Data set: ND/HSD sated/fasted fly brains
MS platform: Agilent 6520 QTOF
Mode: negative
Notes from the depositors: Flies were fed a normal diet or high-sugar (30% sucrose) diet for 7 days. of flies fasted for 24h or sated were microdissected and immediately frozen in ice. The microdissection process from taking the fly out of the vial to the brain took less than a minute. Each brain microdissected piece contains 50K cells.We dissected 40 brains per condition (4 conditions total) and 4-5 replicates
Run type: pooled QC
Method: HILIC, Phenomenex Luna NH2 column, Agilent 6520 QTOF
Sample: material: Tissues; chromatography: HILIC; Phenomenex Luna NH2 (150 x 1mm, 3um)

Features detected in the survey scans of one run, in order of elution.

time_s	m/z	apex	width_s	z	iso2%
161	576.329	2.2e3	6	1	-
161	614.312	1.9e3	6	-	-
161	478.292	1.8e3	6	1	-
161	616.326	1.6e3	7	1	-
161	530.296	1.5e3	5	-	-
161	504.307	1.5e3	8	1	-
161	480.307	1.3e3	6	-	-
161	459.250	1.2e3	5	-	-
161	506.323	1.2e3	6	-	-
161	461.270	9.9e2	4	-	-
161	589.295	8.4e2	6	-	-
161	492.309	8.4e2	5	-	-
161	280.413	7.9e2	6	-	-
161	352.857	7.1e2	13	-	-
162	526.311	2.2e3	8	-	-
162	588.300	1.8e3	6	-	-
162	590.310	1.3e3	6	1	-
162	487.341	7.3e2	5	-	-
163	283.266	1.9e3	15	-	-
163	373.114	9.7e2	10	-	-
164	192.066	1.3e3	9	-	-
164	349.070	1.1e3	5	-	-
165	346.176	1.2e3	4	-	-
166	784.494	1.0e3	6	-	-
166	280.416	7.5e2	6	-	-
167	171.137	1.6e3	106	-	-
167	150.935	1.5e3	7	-	-
167	623.570	1.0e3	6	-	-
167	388.817	7.2e2	19	-	-
168	437.341	1.4e3	4	-	-
168	270.879	8.7e2	44	-	-
168	116.961	7.0e2	12	-	-
169	285.048	7.6e2	6	-	-
169	186.973	7.4e2	15	-	-
170	826.515	9.5e2	13	-	-
170	828.513	7.1e2	9	-	-
172	283.262	2.2e3	9	-	-
172	773.583	1.3e3	9	-	-
172	766.541	6.6e2	6	-	-
173	676.521	1.3e3	8	1	-
